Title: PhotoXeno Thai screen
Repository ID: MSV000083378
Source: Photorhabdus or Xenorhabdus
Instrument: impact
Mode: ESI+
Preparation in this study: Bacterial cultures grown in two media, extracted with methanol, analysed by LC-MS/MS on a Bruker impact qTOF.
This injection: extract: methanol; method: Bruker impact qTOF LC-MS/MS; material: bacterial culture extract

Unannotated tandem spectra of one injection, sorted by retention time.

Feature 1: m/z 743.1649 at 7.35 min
       质荷比       相对强度
   102.067         20
   124.080         44
   128.070          8
   131.068         13
   133.086        100
   134.088          7
   144.077         22
   146.094         25
   155.098         25
   166.090         26
   168.107         16
   170.080         12
   177.112         81
   188.093         45
   190.120         21
   199.126         17
   210.118         21
   221.117          8
   221.140         30
   232.130         12
   243.152         22
   254.145         13
   265.166         21
   287.176         12
   294.830          8
   309.169          8
   309.192         10
   450.191         15

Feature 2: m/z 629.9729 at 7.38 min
       质荷比       相对强度
   102.066         42
   117.090          8
   124.080         51
   131.070          7
   133.085        100
   144.076         14
   146.093         40
   155.098         35
   166.090         14
   168.107         20
   175.096          5
   177.112         66
   178.115          4
   188.103         13
   190.120         10
   199.125         26
   210.117         10
   212.133          5
   221.139         32
   232.130          7
   243.151         16
   254.143          7
   265.165         14
   309.191          7
   353.217          4

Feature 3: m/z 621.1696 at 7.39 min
       质荷比       相对强度
   102.066         41
   117.090         10
   124.080         47
   131.070          9
   133.085        100
   134.089          6
   144.076         14
   146.093         38
   155.099         31
   166.090         17
   168.107         21
   175.097          4
   177.112         66
   178.115          5
   188.103         14
   190.119         11
   199.126         24
   210.116         13
   212.133          5
   221.138         32
   232.130          6
   243.152         17
   254.142          7
   265.165         17
   309.190          6

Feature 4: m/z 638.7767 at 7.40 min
       质荷比       相对强度
   102.067         43
   117.090          8
   124.080         46
   131.070          8
   133.085        100
   134.089          6
   144.076         13
   146.093         38
   155.099         34
   166.090         15
   168.107         18
   175.096          5
   177.112         57
   178.115          5
   188.103         14
   190.121         11
   199.125         21
   210.117         11
   212.133          6
   221.138         31
   232.129          7
   243.151         17
   254.143          7
   265.165         13
   276.156          4
   309.190          7

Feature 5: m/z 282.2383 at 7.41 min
       质荷比       相对强度
   105.034          5
   115.053         10
   155.061          4
   190.077          7
   191.085         55
   192.093        100
   193.098         14
   202.078         16
   203.085         28
   204.092         18
   205.101         12
   219.081          9
   220.088         93
   221.092         19
   235.112          6

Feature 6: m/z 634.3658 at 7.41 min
       质荷比       相对强度
   102.066         41
   113.059          5
   117.091         11
   124.080         54
   131.069          6
   133.085        100
   134.089          5
   144.077         12
   146.093         37
   155.098         32
   166.090         16
   168.107         16
   175.096          5
   177.112         58
   178.116          4
   188.103         15
   190.120          8
   199.125         17
   210.116         11
   221.139         30
   232.130          9
   243.151         12
   254.144          7
   265.165         14
   309.175          5
   309.190          6

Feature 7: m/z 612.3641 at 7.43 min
       质荷比       相对强度
   102.066         42
   117.090          8
   124.080         49
   131.069          7
   133.085        100
   134.089          6
   144.076         14
   146.093         34
   155.099         27
   166.090         14
   168.107         25
   175.098          4
   177.112         64
   188.104         13
   190.120          9
   199.125         20
   210.117         12
   212.135          4
   221.138         29
   232.128          5
   243.150         16
   265.165         14
   276.154          4
   309.190          6
   353.217          4

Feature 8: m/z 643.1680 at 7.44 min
       质荷比       相对强度
   102.066         36
   117.090         10
   124.080         46
   131.070          7
   133.085        100
   134.088          7
   144.076         18
   146.093         39
   155.099         32
   166.090         21
   168.107         17
   177.112         66
   188.103         20
   190.120          9
   199.126         19
   210.116         13
   212.134          6
   221.138         26
   232.130         10
   235.792          5
   243.151         13
   254.143          9
   265.164         17
   276.157          5
   309.190          6
   353.217          6
   639.356          7
   639.693          6

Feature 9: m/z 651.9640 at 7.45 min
       质荷比       相对强度
   102.067         34
   113.059          5
   117.090         12
   124.080         50
   131.070          9
   133.085        100
   134.089          7
   144.076         16
   146.093         31
   155.098         31
   166.089         15
   168.107         23
   177.112         58
   178.116          5
   188.103         15
   190.120         11
   199.125         20
   210.116         13
   212.134          5
   221.117          5
   221.138         28
   232.130          7
   243.152         12
   254.142          7
   265.165         14
   279.819          5
   309.192          7

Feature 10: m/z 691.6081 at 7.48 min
       质荷比       相对强度
   102.066         32
   111.072          5
   113.060          6
   117.090         12
   124.080         46
   131.070          9
   133.085        100
   134.088          6
   144.076         14
   146.093         36
   155.098         32
   166.090         19
   168.106         21
   175.096          8
   177.112         65
   178.115          5
   188.103         18
   190.120          6
   199.125         25
   210.116         13
   212.132          8
   221.139         32
   232.129         11
   235.794          5
   243.151         16
   254.143         12
   265.165         14
   309.190          7

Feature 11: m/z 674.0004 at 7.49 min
       质荷比       相对强度
   102.067         32
   117.091         13
   124.080         46
   131.070          9
   133.085        100
   134.089          9
   144.077         22
   146.093         37
   155.099         27
   161.116          4
   166.090         23
   168.107         18
   177.112         60
   178.116          5
   188.103         23
   190.120         14
   199.125         22
   210.116         15
   212.133          4
   221.138         29
   232.130         15
   243.151         17
   254.142         11
   265.164         14
   276.156          8
   279.818          4
   309.190          6
   355.270          4

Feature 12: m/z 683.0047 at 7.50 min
       质荷比       相对强度
   102.067         30
   111.072          5
   124.080         40
   131.069          5
   133.085        100
   134.089          5
   144.077         21
   146.093         30
   155.099         25
   166.090         18
   168.107         17
   175.097          5
   177.112         58
   178.114          5
   188.103         12
   190.120         10
   199.125         18
   210.116         12
   212.135          5
   221.138         30
   232.130         16
   235.793          5
   243.151         12
   254.142          9
   265.144          7
   265.166          9
   279.821          5
   309.190         10

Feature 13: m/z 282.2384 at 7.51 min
       质荷比       相对强度
   105.033          9
   115.053         10
   155.061          4
   182.096          4
   190.076          8
   191.085         62
   192.093         87
   193.097         20
   202.078         20
   203.085         31
   204.092         18
   205.100         14
   219.081         10
   220.088        100
   221.092         22
   235.113         13
   282.243         20

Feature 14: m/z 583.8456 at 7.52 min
       质荷比       相对强度
   102.066         51
   117.090          8
   124.080         55
   131.070          7
   133.085        100
   134.088          5
   144.077         14
   146.093         33
   155.099         25
   166.090         13
   168.107         18
   175.096          4
   177.112         57
   188.103         15
   190.120         13
   199.125         21
   210.116          8
   212.133          5
   221.139         29
   232.129          8
   243.151         11
   254.142          6
   265.164         11
   303.099          9
   309.190          6

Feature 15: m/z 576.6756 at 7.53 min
       质荷比       相对强度
   102.066         48
   117.090          7
   124.080         52
   131.069          6
   133.085        100
   134.089          7
   144.077         12
   146.093         40
   155.098         30
   166.090         11
   168.106         20
   177.112         54
   188.103          8
   190.119         12
   199.126         18
   210.116          7
   212.134          4
   221.139         24
   232.129          5
   243.151         11
   254.141          4
   265.165         11
   299.165         16

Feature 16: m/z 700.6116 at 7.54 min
       质荷比       相对强度
   102.066         28
   117.089         13
   124.080         44
   131.070          7
   133.085        100
   134.089          7
   144.077         19
   146.093         34
   155.098         32
   166.090         24
   168.107         20
   177.112         67
   178.116          5
   188.103         24
   190.120         12
   193.111          5
   199.124         26
   210.116         20
   212.133          7
   221.139         28
   232.129         12
   243.150         12
   254.144         10
   265.165         14
   276.155          8
   299.163          6
   309.191          6
   338.271          5

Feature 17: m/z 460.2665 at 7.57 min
       质荷比       相对强度
   102.067          3
   124.081          2
   126.101          3
   133.085          3
   147.080          5
   148.112          4
   151.038          4
   159.091          3
   188.071          3
   195.150          4
   205.097          3
   225.122          2
   322.176          8
   323.181          2
   333.175          4
   348.714         15
   349.216          6
   350.238          8
   350.741          3
   367.232          7
   367.733          3
   379.242          2
   400.222          2
   443.277         35
   443.778         14
   444.278          5
   458.193         19
   460.271        100

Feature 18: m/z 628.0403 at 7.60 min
       质荷比       相对强度
   102.066         48
   117.090         10
   124.080         51
   131.069          6
   133.085        100
   134.088          6
   144.076         17
   146.093         43
   155.099         20
   166.090         18
   168.107         21
   175.096          6
   177.112         65
   188.102         11
   190.120         15
   193.111          4
   199.124         21
   210.116          8
   212.133          4
   219.123          4
   221.138         25
   232.130         11
   243.150         10
   254.142          7
   265.164         16
   287.170          5
   309.191          6

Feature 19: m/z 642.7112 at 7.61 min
       质荷比       相对强度
   102.066         39
   117.090         13
   124.080         59
   131.069          5
   133.085        100
   134.088          6
   144.076         16
   146.093         41
   155.099         24
   166.090         19
   168.107         19
   175.096          6
   177.112         58
   178.117          5
   188.101          9
   190.120         14
   193.111          5
   199.125         16
   210.116         11
   212.134          5
   221.139         31
   232.129          6
   243.151         13
   254.143          8
   265.165         14
   279.840          4
   309.190          9

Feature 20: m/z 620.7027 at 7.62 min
       质荷比       相对强度
   102.066         45
   117.091         10
   124.080         51
   131.070          6
   133.085        100
   144.077         12
   146.093         36
   155.098         31
   166.090         14
   168.107         23
   175.096          5
   177.112         58
   178.115          5
   188.102         11
   190.119         11
   199.125         21
   210.116         10
   212.132          5
   221.138         26
   232.129          8
   243.150         15
   254.143          7
   265.165         15
   309.191          6
   617.340          5
   617.594          9
   617.847          5

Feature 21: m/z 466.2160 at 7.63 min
       质荷比       相对强度
   102.067          8
   124.079          5
   133.085          8
   146.093          5
   210.074         10
   464.204        100
   466.211          5

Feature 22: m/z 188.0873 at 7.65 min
       质荷比       相对强度
    97.970         10
    98.058         14
    98.962         10
   100.075         45
   101.078         20
   105.004          6
   110.060         67
   111.043         50
   111.091          7
   112.048         12
   115.055          9
   122.058          6
   124.021          9
   127.056          8
   127.079          6
   128.070        100
   129.070          5
   132.014          5
   134.928          7
   135.088          6
   138.130          5
   145.076          7
   150.091          9
   159.028          8
   163.087         39
   164.107         23
   175.120          5
   181.008          5

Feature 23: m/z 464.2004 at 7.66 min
       质荷比       相对强度
   102.066         12
   114.091          5
   119.084          4
   124.080         10
   126.102          3
   133.085         19
   142.086          5
   146.093          3
   147.079          3
   148.112          3
   155.085          4
   159.089          3
   177.109          3
   183.080          4
   185.164          3
   193.132          3
   210.074         10
   213.161          3
   232.143          3
   239.107          4
   291.219          3
   326.242          6
   340.228          3
   350.229          3
   443.274          4
   443.783          4
   460.771          3
   464.204        100

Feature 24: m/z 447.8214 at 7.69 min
       质荷比       相对强度
   102.067         39
   114.090        100
   124.080         18
   128.069         16
   133.085         40
   142.085         71
   143.092         14
   144.077         18
   149.071         21
   150.079         79
   163.086         15
   175.088         15
   185.165         66
   213.161         44
   241.082         15
   241.131         34
   242.136         23
   242.159         19
   262.143         26
   270.184         16
   298.151         18
   308.159         17
   326.243         58
   330.142         49
   340.229         27
   403.273         24
   407.272         17
   444.181         17

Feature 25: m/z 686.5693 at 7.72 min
       质荷比       相对强度
   102.066         35
   117.091         11
   124.080         54
   131.070          7
   133.085        100
   144.077         23
   146.093         29
   155.098         29
   166.090         28
   168.107         17
   177.112         66
   188.103         20
   190.120         10
   191.768          6
   199.126         18
   210.117         14
   212.134          9
   221.138         29
   232.129         18
   243.148          7
   254.142         13
   265.165         12
   276.156          6
   279.820          7
   683.387          9
   683.639         12
   683.884          7
   684.133          7

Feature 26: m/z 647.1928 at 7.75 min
       质荷比       相对强度
   102.066         66
   113.059          5
   117.090         11
   124.080         63
   131.069          7
   133.085        100
   134.088          6
   144.076         18
   146.093         24
   155.099         17
   166.090         18
   168.107          9
   177.112         32
   188.103          9
   199.125          5
   210.115          6
   221.138          9
   232.130          5
   243.138         20

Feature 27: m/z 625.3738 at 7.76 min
       质荷比       相对强度
   102.066         79
   113.059          8
   115.074          6
   117.090          9
   124.080         76
   131.071          6
   133.085        100
   134.088          5
   144.076         18
   146.093         36
   155.098         15
   159.102          5
   166.091         14
   168.108         10
   177.112         32
   188.104          9
   190.121          5
   199.124          4
   210.116          9
   221.138         11
   243.138         39
   244.142          5

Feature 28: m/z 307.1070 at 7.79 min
       质荷比       相对强度
   105.069          8
   112.021         17
   116.016        100
   117.018          7
   118.064          8
   119.085         11
   126.037          4
   128.061          6
   129.070          7
   130.064         12
   131.072         16
   144.011         16
   144.081          5
   146.095         12
   161.043          7
   162.022         22
   170.096          8
   171.104          7
   176.052          6
   204.083         17

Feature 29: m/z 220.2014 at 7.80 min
       质荷比       相对强度
    95.047         12
    97.065         14
   102.021          9
   105.068         73
   109.103         13
   110.018          9
   121.099          9
   136.037          9
   137.024         16
   138.034         14
   138.960         15
   139.960          9
   143.071         11
   147.116          9
   150.054         12
   151.056         10
   163.005         13
   165.070         21
   167.081         11
   182.057          9
   189.068         18
   190.079         19
   191.001         17
   191.085        100
   192.092         18
   207.032         12
   209.009         16
   220.204         24

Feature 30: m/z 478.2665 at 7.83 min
       质荷比       相对强度
   102.066         89
   124.080         31
   133.086        100
   144.077         12
   146.094         18
   155.099         18
   168.108         12
   177.111         43
   190.122         12
   197.133          9
   220.089         13
   224.163         12
   231.138         12
   245.153         34
   246.158          9
   257.916         10
   279.134         12
   297.145         12
   303.134         10
   348.713         24
   349.212         10
   379.236         15
   437.067         11
   461.280         32
   461.778         23
   474.281         10
   476.281         28
   478.272         86

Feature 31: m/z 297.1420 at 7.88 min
       质荷比       相对强度
    95.083          4
   105.069          4
   107.084          4
   109.048          3
   115.053          9
   123.096          3
   130.070          4
   134.956          3
   136.024          3
   142.045          7
   145.019          3
   151.041          3
   153.044          4
   163.047          3
   179.984          3
   188.027          3
   190.076          4
   191.146          3
   192.092          8
   202.078          4
   203.089          4
   216.067          3
   220.087          6
   221.091          4
   250.216         25
   255.102          4
   289.070          4
   297.146        100

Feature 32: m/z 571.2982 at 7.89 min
       质荷比       相对强度
   102.066         43
   117.090          7
   124.080         42
   133.085         60
   144.076         11
   146.093         18
   155.099          7
   166.090          6
   168.106          5
   177.112         18
   297.146        100
   298.149         17

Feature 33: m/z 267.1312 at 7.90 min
       质荷比       相对强度
    95.084         36
    97.966         30
   100.038         29
   103.053         28
   104.999         31
   105.068         35
   106.064        100
   107.083         41
   118.064         76
   119.085         32
   121.101         35
   132.010         28
   138.036         29
   145.018         25
   149.028         43
   150.089         26
   158.028         34
   162.128         49
   164.054         61
   176.055         73
   178.068         49
   182.026         61
   182.063         29
   191.086         52
   210.055         32
   220.089         36
   223.065         46
   225.078         33

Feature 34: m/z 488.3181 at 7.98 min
       质荷比       相对强度
   102.066         97
   117.089         11
   118.065         12
   124.080         74
   133.086        100
   135.091         81
   136.093         20
   137.061         11
   144.077         40
   146.093         14
   155.098         10
   168.104         11
   175.088         12
   177.112         16
   185.167         22
   203.081         13
   203.154         14
   211.145         32
   213.161         25
   214.105         10
   220.088         10
   227.104         21
   227.177         11
   232.118         14
   263.162         17
   269.153         12
   313.186         11
   326.240         10

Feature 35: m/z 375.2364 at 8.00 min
       质荷比       相对强度
   105.070         25
   110.096         26
   114.090         62
   118.064         39
   129.053         32
   132.083         22
   133.031         52
   136.109         26
   143.118         27
   144.083         31
   144.119         22
   157.109         32
   186.129         25
   221.992         23
   243.149         30
   270.052         24
   300.229         33
   322.186         23
   327.245         37
   328.256         52
   329.254         90
   330.262         43
   332.203         22
   343.285         35
   371.238         29
   371.304        100
   372.305         42
   373.310         25

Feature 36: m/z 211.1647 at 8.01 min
       质荷比       相对强度
    95.048          9
    95.084         13
    97.028          8
    97.064         20
    98.058         12
   107.048          7
   107.084         20
   109.099         14
   111.043         90
   111.079         21
   112.046          5
   113.058         31
   114.062          5
   114.091          9
   121.065         12
   125.059         23
   127.075         17
   133.100          5
   135.079          7
   137.095          6
   138.126          6
   139.074          8
   154.073         12
   169.123         10
   183.151          7
   195.138        100
   196.140         16
   209.153         28

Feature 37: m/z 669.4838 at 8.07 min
       质荷比       相对强度
   102.066         42
   117.090          9
   124.080         39
   133.085         64
   144.077         14
   146.093         22
   155.099         10
   166.090         13
   177.112         25
   185.165         44
   199.144          8
   199.180         40
   213.160        100
   214.163         13
   227.175         82
   228.178          9
   231.169         15
   245.186         23
   312.228         23
   326.244         58
   327.247          9
   340.261         11
   344.255          9
   397.316         10
   425.312         21
   439.328         19
   457.339          9
   669.490         73

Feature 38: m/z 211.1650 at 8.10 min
       质荷比       相对强度
    95.048         15
    95.084         21
    97.027         27
    97.064         19
    98.060          9
    99.043         73
   105.069         11
   107.048          7
   107.084         26
   109.065          7
   109.100         16
   111.043        100
   111.080          9
   113.058         51
   121.064         14
   121.100          7
   123.080         13
   125.058         18
   126.066          8
   127.074         15
   135.081          7
   135.116         11
   137.095         10
   139.074         14
   140.081          7
   195.138         59
   196.140         10
   209.154         16

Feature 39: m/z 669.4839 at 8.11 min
       质荷比       相对强度
   102.066         38
   117.090         10
   124.080         32
   133.085         48
   144.076         10
   146.093         20
   155.099          7
   168.106          6
   177.112         22
   185.165         45
   188.103          6
   199.144          6
   199.180         30
   213.160        100
   214.163         12
   227.175         45
   228.178          6
   231.171          8
   245.186         18
   312.228         22
   326.244         45
   327.247          7
   340.259          7
   397.316          8
   425.312         18
   439.328         15
   457.339          6
   669.490         50

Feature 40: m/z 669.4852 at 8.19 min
       质荷比       相对强度
    99.079          8
   102.066         62
   117.090         12
   124.080         69
   131.070          9
   133.085        100
   134.089          7
   144.076         22
   146.093         33
   155.098         16
   166.090         18
   168.106         15
   177.112         35
   185.165         20
   188.103         13
   190.120          8
   199.144         20
   199.180         16
   213.160         47
   214.163          8
   221.138          9
   227.175         18
   245.186         13
   312.228         18
   326.244         26
   425.312          9
   439.328          9
   669.490         36

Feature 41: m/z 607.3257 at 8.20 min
       质荷比       相对强度
    99.079          6
   102.066         79
   111.071          4
   115.075          6
   117.090         12
   124.080         58
   131.070          7
   133.085        100
   134.089          7
   144.076         24
   146.093         34
   155.099         13
   166.090         17
   168.107         11
   177.112         35
   178.112          4
   188.103          9
   190.120          6
   210.116          5
   211.169          9
   221.138          7
   232.129          5
   254.143          4
   315.160         10
   322.141          9

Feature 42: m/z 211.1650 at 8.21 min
       质荷比       相对强度
    95.048         12
    95.084         24
    97.027         19
    97.064          5
    99.043        100
    99.080          4
   100.046          6
   105.069         13
   107.048          5
   107.085          6
   109.064          7
   109.100          8
   111.043         36
   111.079          4
   113.059         20
   121.064          4
   123.080         17
   125.059         11
   126.067          6
   127.075          8
   137.095          5
   139.075         11
   195.138          4

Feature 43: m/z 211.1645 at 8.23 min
       质荷比       相对强度
    95.048         13
    95.084         23
    97.027         21
    97.063          5
    99.043        100
    99.079          5
   100.046          5
   105.069         10
   107.048          5
   107.085          6
   109.064          7
   109.100          8
   111.043         29
   111.080          4
   113.059         18
   123.080         23
   125.059         12
   126.067          6
   127.074         11
   137.095          7
   139.075         10
   195.138          5
   209.153          5

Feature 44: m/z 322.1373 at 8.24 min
       质荷比       相对强度
   103.051          7
   105.069         36
   106.072         15
   107.073          7
   115.054          8
   121.103          7
   134.978         11
   137.060         17
   138.063         20
   139.063          8
   143.038         14
   149.042          9
   149.107          7
   152.948         12
   156.038          7
   157.063          8
   159.032          7
   159.070          8
   204.072          8
   213.094          8
   216.110         15
   216.176          7
   217.114          8
   250.123          8
   258.157          8
   262.181          8
   290.277          7
   322.141        100

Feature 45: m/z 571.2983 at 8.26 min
       质荷比       相对强度
    99.080          7
   102.067         67
   111.072          8
   113.059          5
   115.074          7
   117.090         13
   124.080         49
   131.069          4
   133.085        100
   134.089          7
   144.077         20
   146.093         29
   155.099         14
   157.123          4
   166.089         18
   168.108          7
   177.112         36
   178.110          5
   188.104          9
   199.124          6
   210.117          8
   211.169         11
   221.138          9
   254.142          4
   297.146         41
   298.150          8
   357.257          4

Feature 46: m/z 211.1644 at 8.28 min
       质荷比       相对强度
    95.048         14
    95.084         25
    97.027         21
    97.064          4
    99.043        100
    99.079          5
   100.046          6
   105.069          5
   107.048          6
   107.084          7
   109.064          6
   109.100          8
   111.043         34
   111.079          5
   113.059         21
   121.064          5
   123.080         25
   125.059         14
   126.067          5
   127.075         10
   137.096          6
   139.075         11
   195.138          7
   209.153          5

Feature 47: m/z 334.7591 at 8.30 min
       质荷比       相对强度
    95.084         17
   101.948         13
   109.100         10
   114.090        100
   116.970          6
   117.070          8
   121.011          6
   123.005          6
   123.116          7
   126.099          7
   129.069          7
   129.101          8
   132.959          6
   142.087          8
   170.147          6
   175.034          8
   179.962         13
   184.030          8
   185.166         24
   196.147          9
   197.107          6
   197.975          8
   213.161         15
   220.094          6
   257.155         31
   273.176          9
   297.143         13
   326.244          9

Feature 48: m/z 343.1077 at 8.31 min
       质荷比       相对强度
    95.058         11
    95.084         10
    97.101         12
    98.983         13
   101.001         13
   104.047         21
   114.089         19
   116.017        100
   117.016          9
   131.054         14
   132.099         13
   134.956         30
   142.992         19
   144.010         20
   159.083         13
   162.018         13
   162.038         10
   164.022         10
   179.091         10
   182.097         27
   220.089         21
   240.087         23
   240.233         33
   296.211         11
   298.218         34
   299.217         12
   327.100         12
   343.107         18

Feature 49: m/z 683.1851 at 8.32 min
       质荷比       相对强度
   102.066         22
   117.090          5
   124.079         20
   133.085         45
   144.076         11
   146.094         12
   155.099          6
   166.090          8
   168.107          4
   177.112         16
   185.165         22
   188.104          5
   199.180         52
   200.184          6
   213.159         41
   214.163          6
   227.175        100
   228.179         12
   245.186         23
   326.244         41
   327.247          8
   340.259         17
   341.263          4
   358.269          5
   411.331          9
   439.327         18
   457.337          7
   552.412          6

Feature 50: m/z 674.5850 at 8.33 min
       质荷比       相对强度
    99.079          7
   102.066         51
   113.059          6
   115.075          7
   117.091         17
   124.080         58
   131.069          9
   133.085        100
   134.089          4
   144.077         23
   146.093         33
   155.099         16
   166.090         16
   168.107         13
   177.112         41
   178.112          4
   188.102          9
   199.125          7
   210.116          7
   211.170         11
   221.139         10
   232.130          5

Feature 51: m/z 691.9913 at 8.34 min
       质荷比       相对强度
    99.079          5
   102.066         61
   111.072          6
   113.059          7
   117.090         17
   124.079         51
   131.070          8
   133.085        100
   144.076         22
   146.094         26
   155.098         15
   166.090         20
   168.107         13
   177.112         44
   178.113          4
   188.102         17
   190.121          5
   199.124          6
   210.117         11
   211.169          9
   221.138         12
   232.130          5
   254.142          5
   259.171          4
   265.162          5
   309.194          4
